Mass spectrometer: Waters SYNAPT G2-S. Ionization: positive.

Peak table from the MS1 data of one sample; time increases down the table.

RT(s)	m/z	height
472	253.027	3.7e2
472	219.083	3.7e2
472	874.249	6.2e2
474	612.171	4.2e2
475	237.051	7.8e2
475	515.526	4.7e2
475	336.995	5.0e2
476	305.297	7.6e2
476	349.106	7.5e2
477	455.108	7.9e2
477	337.087	6.8e2
477	486.492	6.5e2
477	1056.269	4.6e2
477	240.263	4.5e2
477	176.070	3.8e2
478	471.083	6.1e2
478	279.131	6.0e2
478	611.169	4.4e2
478	908.238	8.7e2
478	980.263	5.0e2
478	835.228	4.1e2
479	685.196	6.2e2
479	873.251	5.4e2
479	429.113	4.9e2
479	427.070	4.8e2
479	832.237	4.6e2
479	161.048	4.5e2
480	1054.276	4.5e2
480	983.265	4.4e2
480	337.091	4.9e2
481	284.326	4.8e2
481	173.060	4.5e2
481	761.204	6.8e2
481	983.254	5.4e2
481	515.526	5.0e2
481	139.999	4.8e2
481	322.173	4.5e2
481	354.161	6.1e2
482	252.030	4.2e2
482	250.075	4.2e2
482	949.264	5.7e2
482	313.031	4.5e2
482	447.123	4.5e2
482	1021.284	4.4e2
482	514.523	8.8e2
482	217.045	4.4e2
482	281.147	4.1e2
482	981.255	7.0e2
483	337.088	7.0e2
483	214.250	4.7e2
483	161.048	4.2e2
483	909.232	5.1e2
483	284.323	4.7e2
483	324.188	5.0e2
483	947.264	5.4e2
483	875.247	3.9e2
483	873.246	5.7e2
485	833.231	8.5e2
486	337.092	3.9e2
487	980.255	6.7e2
488	906.242	8.2e2
488	761.203	6.1e2
488	874.251	4.6e2
489	610.171	8.2e2
489	71.049	4.9e2
489	265.044	6.3e2
489	252.033	4.5e2
490	1055.276	4.5e2
490	337.093	5.1e2
490	761.204	5.0e2
490	336.997	3.9e2
490	297.141	7.9e2
490	104.998	5.3e2
490	909.243	4.5e2
490	319.040	3.9e2
491	136.009	4.5e2
491	182.188	4.5e2
491	445.085	3.9e2
492	427.069	6.4e2
493	760.208	6.7e2
493	908.237	7.5e2
493	163.039	6.9e2
493	337.087	5.7e2
493	980.264	5.6e2
493	214.247	4.2e2
495	279.132	5.9e2
496	427.066	5.2e2
496	298.173	3.9e2
496	364.182	4.1e2
496	1055.264	3.9e2
496	906.234	7.0e2
496	874.255	4.8e2
497	611.171	4.3e2
497	313.031	3.8e2
497	486.493	5.0e2
497	253.026	3.9e2
497	455.110	7.3e2
497	322.173	4.3e2
497	463.096	3.8e2
497	132.015	3.7e2
497	161.048	4.7e2
497	874.245	4.4e2
498	334.331	6.2e2
498	947.260	6.0e2
498	250.071	5.2e2
498	219.082	4.0e2
498	361.091	3.8e2
498	337.090	6.1e2
498	471.084	4.2e2
498	980.251	6.0e2
498	536.152	4.6e2
498	341.214	3.7e2
498	1056.271	4.0e2
498	118.000	3.8e2
498	907.249	5.4e2
498	147.044	5.0e2
498	284.325	4.1e2
498	214.249	3.8e2
499	949.262	5.3e2
499	182.186	5.4e2
499	948.264	6.2e2
499	873.248	5.4e2
501	906.242	8.6e2
502	835.220	4.4e2
502	685.178	4.3e2
503	252.030	3.8e2
503	322.172	3.8e2
503	81.069	4.7e2
504	463.098	3.7e2
505	190.198	4.5e2
505	176.071	4.4e2
506	761.197	4.9e2
506	233.240	3.8e2
506	611.170	4.6e2
507	982.254	6.7e2
507	981.254	5.8e2
507	336.997	5.2e2
507	685.180	5.9e2
507	71.048	5.9e2
507	906.228	5.8e2
507	104.999	5.3e2
507	458.463	8.6e2
507	947.257	4.6e2
507	515.528	4.1e2
507	132.015	3.7e2
508	486.493	5.2e2
508	136.009	4.0e2
508	347.175	3.9e2
508	324.188	4.7e2
508	612.169	3.7e2
508	909.236	4.5e2
509	981.258	6.6e2
509	980.254	5.3e2
509	313.031	3.8e2
509	875.245	4.0e2
509	1022.283	3.9e2
509	252.032	3.7e2
509	139.999	4.5e2
509	1054.277	4.4e2
509	611.175	3.7e2
510	908.243	7.0e2
510	1055.281	4.6e2
510	337.094	3.8e2
510	907.244	8.0e2
510	908.235	6.7e2
510	219.009	4.5e2
510	983.259	3.9e2
511	447.124	4.8e2
511	295.126	4.3e2
511	429.112	3.9e2
511	471.086	5.0e2
512	874.250	4.4e2
512	834.227	6.4e2
512	336.997	3.7e2
512	298.174	5.5e2
512	250.074	7.9e2
512	981.259	5.7e2
513	156.959	4.7e2
513	240.264	4.6e2
513	907.253	3.7e2
513	347.172	4.0e2
513	262.058	5.7e2
513	835.223	5.0e2
513	182.186	3.7e2
515	251.019	4.3e2
515	364.181	4.2e2
515	334.334	4.1e2
516	907.231	5.2e2
516	429.108	3.8e2
516	219.010	3.7e2
517	337.090	6.0e2
518	145.029	4.0e2
518	250.071	5.4e2
520	686.191	4.9e2
520	552.330	4.5e2
521	375.281	7.3e2
521	237.057	5.7e2
521	785.567	5.2e2
521	556.245	4.0e2
522	411.106	7.3e2
